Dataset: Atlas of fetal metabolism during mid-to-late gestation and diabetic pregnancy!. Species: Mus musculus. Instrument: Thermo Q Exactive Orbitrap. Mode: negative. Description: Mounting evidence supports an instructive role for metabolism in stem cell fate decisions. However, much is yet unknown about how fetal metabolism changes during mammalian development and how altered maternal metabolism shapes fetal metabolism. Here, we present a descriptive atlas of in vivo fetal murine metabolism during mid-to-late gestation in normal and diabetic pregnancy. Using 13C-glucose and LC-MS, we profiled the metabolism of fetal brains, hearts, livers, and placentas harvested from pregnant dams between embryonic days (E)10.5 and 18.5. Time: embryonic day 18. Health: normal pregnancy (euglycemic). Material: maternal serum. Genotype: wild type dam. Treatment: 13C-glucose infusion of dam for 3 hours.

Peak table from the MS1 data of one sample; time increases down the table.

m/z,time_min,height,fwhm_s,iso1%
165.0391,1.76,3.7e5,14,-
323.2325,1.76,3.4e5,14,-
213.1118,1.76,2.8e5,23,-
437.2644,1.76,2.7e5,14,-
210.1484,1.76,2.5e5,14,-
357.1699,1.76,2.4e5,14,-
433.2332,1.76,2.3e5,20,-
273.1331,1.76,2.2e5,11,-
184.1326,1.81,5.9e5,14,-
155.0696,1.81,5.4e5,20,-
283.2821,1.81,5.1e5,14,-
309.2056,1.81,4.5e5,14,-
349.2365,1.81,4.3e5,11,-
299.2212,1.81,4.2e5,17,-
363.2163,1.81,3.7e5,23,-
299.1850,1.81,3.0e5,17,-
151.0383,1.81,3.0e5,20,-
227.1275,1.81,2.9e5,25,-
578.3062,1.81,2.7e5,11,-
554.3069,1.81,2.7e5,20,-
198.1484,1.81,2.3e5,12,-
327.2164,1.81,1.6e5,14,-
389.1954,1.86,4.7e5,14,-
159.1374,1.86,4.7e5,12,-
225.1118,1.86,3.9e5,17,-
375.1797,1.86,3.7e5,14,-
150.9466,1.86,3.3e5,14,-
725.4625,1.86,3.0e5,11,-
173.1166,1.86,3.0e5,11,-
143.0696,1.86,2.5e5,26,-
271.1537,1.86,2.2e5,14,-
217.0161,1.86,2.1e5,14,-
253.0706,1.91,4.5e5,11,-
431.2082,1.91,3.7e5,17,-
331.1898,1.91,2.9e5,20,-
156.1012,1.91,2.7e5,14,-
295.1903,1.91,2.7e5,14,-
228.1591,1.91,2.3e5,9,-
241.1067,1.91,2.3e5,23,-
201.1116,1.91,2.3e5,59,-
257.1380,1.91,2.2e5,14,-
229.1431,1.91,2.0e5,23,-
189.1116,1.91,1.8e5,11,-
119.0485,1.91,1.5e5,14,-
164.9763,1.96,5.9e5,14,-
267.1228,1.96,5.6e5,11,-
255.1588,1.96,5.1e5,20,-
311.0757,1.96,5.0e5,14,-
145.1216,1.96,4.7e5,14,-
378.2395,1.96,4.6e5,9,-
183.1010,1.96,4.2e5,23,-
211.0961,1.96,4.1e5,23,-
185.0803,1.96,3.7e5,17,-
187.0959,1.96,3.5e5,11,-
297.1691,1.96,3.2e5,17,-
391.2107,1.96,2.7e5,9,-
241.1433,1.96,2.5e5,20,-
227.0909,1.96,2.4e5,9,-
194.9870,1.96,2.4e5,11,-
213.0756,1.96,1.7e5,11,-
283.1175,2.00,5.8e5,17,-
222.0249,2.00,5.0e5,14,-
158.0805,2.00,4.9e5,51,-
135.0016,2.05,1.1e5,21,-
249.0868,2.10,5.1e5,54,15
144.0437,2.10,3.2e5,21,-
203.0004,2.10,2.6e5,15,-
171.0104,2.10,2.1e5,18,-
245.0378,2.10,1.6e5,18,-
182.9872,2.10,1.2e5,24,-
182.9341,2.10,1.1e5,18,-
165.0541,2.15,3.5e5,39,-
93.0327,2.15,3.2e5,18,-
172.9637,2.15,2.9e5,9,-
137.0227,2.15,1.8e5,24,-
79.9553,2.15,1.1e5,42,-
144.1013,2.15,1.0e5,21,-
146.0231,2.15,8.2e4,30,-
353.0084,2.20,4.4e5,12,-
103.0748,2.20,3.6e5,24,-
156.0649,2.20,3.4e5,51,-
173.9892,2.20,2.0e5,15,-
242.0059,2.20,1.2e5,15,-
182.8967,2.20,1.0e5,61,-
239.0580,2.20,7.6e4,124,-
280.0942,2.20,7.5e4,30,-
162.9563,2.20,6.4e4,282,-
91.0204,2.25,3.4e5,27,-
161.1166,2.25,2.6e5,30,-
206.0208,2.25,2.1e5,18,-
172.9668,2.25,1.5e5,9,-
149.0192,2.25,9.5e4,15,-
182.9540,2.25,9.3e4,24,-
193.0163,2.25,8.9e4,24,-
78.9570,2.25,6.6e4,18,-
222.9998,2.25,5.9e4,12,-
148.9804,2.25,5.8e4,21,-
243.0220,2.30,2.7e5,21,-
206.1382,2.30,1.4e5,39,-
171.1122,2.30,1.2e5,33,-
417.1173,2.30,8.9e4,58,42
187.1151,2.30,7.6e4,55,-
134.0594,2.30,5.1e4,42,-
337.2003,2.30,5.0e4,36,-
243.0860,2.30,4.9e4,40,-
173.9852,2.35,2.1e5,21,-
200.0371,2.35,8.3e4,39,-
265.1466,2.35,3.7e4,30,-
183.0293,2.40,8.7e4,42,-
116.0700,2.40,8.4e4,37,-
98.0231,2.40,7.1e4,71,-
275.1023,2.40,5.7e4,40,-
139.0053,2.40,4.0e4,46,-
188.0336,2.45,2.0e5,49,-
89.0591,2.45,9.6e4,22,-
727.3694,2.45,9.2e4,28,56
127.0496,2.45,7.3e4,21,-
166.0499,2.45,6.1e4,96,-
247.0268,2.45,5.9e4,24,-
227.2119,2.45,3.5e4,12,-
99.0435,2.50,5.9e5,40,5
121.0278,2.50,5.3e5,46,8
255.2428,2.50,4.6e4,18,-
248.0788,2.50,4.4e4,24,-
537.2309,2.50,4.0e4,30,-
184.8926,2.50,2.9e4,53,-
133.0853,2.55,5.8e5,24,-
241.0816,2.55,1.8e5,37,-
138.0179,2.55,1.1e5,64,-
99.0071,2.55,9.1e4,49,-
115.0020,2.55,8.0e4,105,-
415.0798,2.55,6.9e4,21,-
131.0333,2.55,6.3e4,65,-
142.9558,2.55,4.4e4,22,-
280.3104,2.55,4.4e4,27,-
217.0703,2.55,3.8e4,43,-
273.0903,2.55,3.5e4,34,-
255.2727,2.55,3.4e4,24,-
285.1094,2.55,3.4e4,37,-
185.0438,2.55,3.3e4,55,-
204.0286,2.55,3.2e4,34,-
230.1382,2.55,3.2e4,18,-
121.0390,2.60,4.1e5,24,-
217.0161,2.60,2.1e5,24,-
146.0264,2.60,1.7e5,43,-
295.0808,2.60,4.3e4,53,-
426.2839,2.60,3.5e4,31,-
508.1689,2.60,3.0e4,25,-
337.0371,2.65,8.9e4,34,-
242.0116,2.65,4.1e4,19,-
162.0213,2.65,3.8e4,59,-
174.0214,2.65,3.2e4,31,-
192.9795,2.65,2.8e4,15,-
117.0678,2.65,2.7e4,34,-
188.0701,2.70,5.7e5,31,12
165.0211,2.70,3.4e5,40,-
176.0370,2.70,2.5e5,46,-
144.0649,2.70,1.6e5,55,-
162.9012,2.70,5.8e4,12,-
116.9268,2.70,3.9e4,110,-
161.0803,2.70,3.9e4,55,-
121.0747,2.70,3.8e4,28,-
264.0900,2.70,3.0e4,40,-
242.9815,2.75,2.9e5,44,-
263.0582,2.75,9.6e4,53,-
186.0755,2.75,7.6e4,59,-
328.1208,2.75,6.1e4,40,-
173.0438,2.75,4.3e4,151,-
235.1172,2.75,4.0e4,49,-
351.2162,2.75,2.1e4,37,-
361.0442,2.80,2.3e5,65,12
211.0361,2.80,8.2e4,47,-
87.0523,2.80,3.8e4,34,-
87.0220,2.80,3.3e4,25,-
125.0227,2.80,2.8e4,56,-
184.9851,2.80,2.8e4,21,-
381.2264,2.80,2.5e4,28,-
164.9822,2.80,2.3e4,19,-
142.0492,2.86,3.6e5,44,-
231.0761,2.86,2.3e5,44,19
188.0912,2.86,1.6e5,105,-
133.0487,2.86,1.2e5,34,-
367.0798,2.86,1.1e5,16,-
182.9544,2.86,9.1e4,46,-
224.0314,2.86,9.0e4,25,-
96.9585,2.86,8.1e4,19,-
144.0107,2.86,6.2e4,44,-
229.1179,2.86,6.2e4,59,-
174.0543,2.86,4.9e4,28,-
138.0543,2.86,4.6e4,44,-
199.0166,2.86,4.5e4,22,-
275.0484,2.86,3.8e4,28,-
182.9445,2.86,3.5e4,28,-
273.0287,2.86,2.9e4,31,-
219.0861,2.86,2.8e4,82,-
102.0365,2.86,2.8e4,91,-
125.9892,2.86,2.6e4,13,-
165.0305,2.86,2.5e4,34,-
168.0286,2.86,2.4e4,44,-
188.0007,2.91,2.5e5,19,-
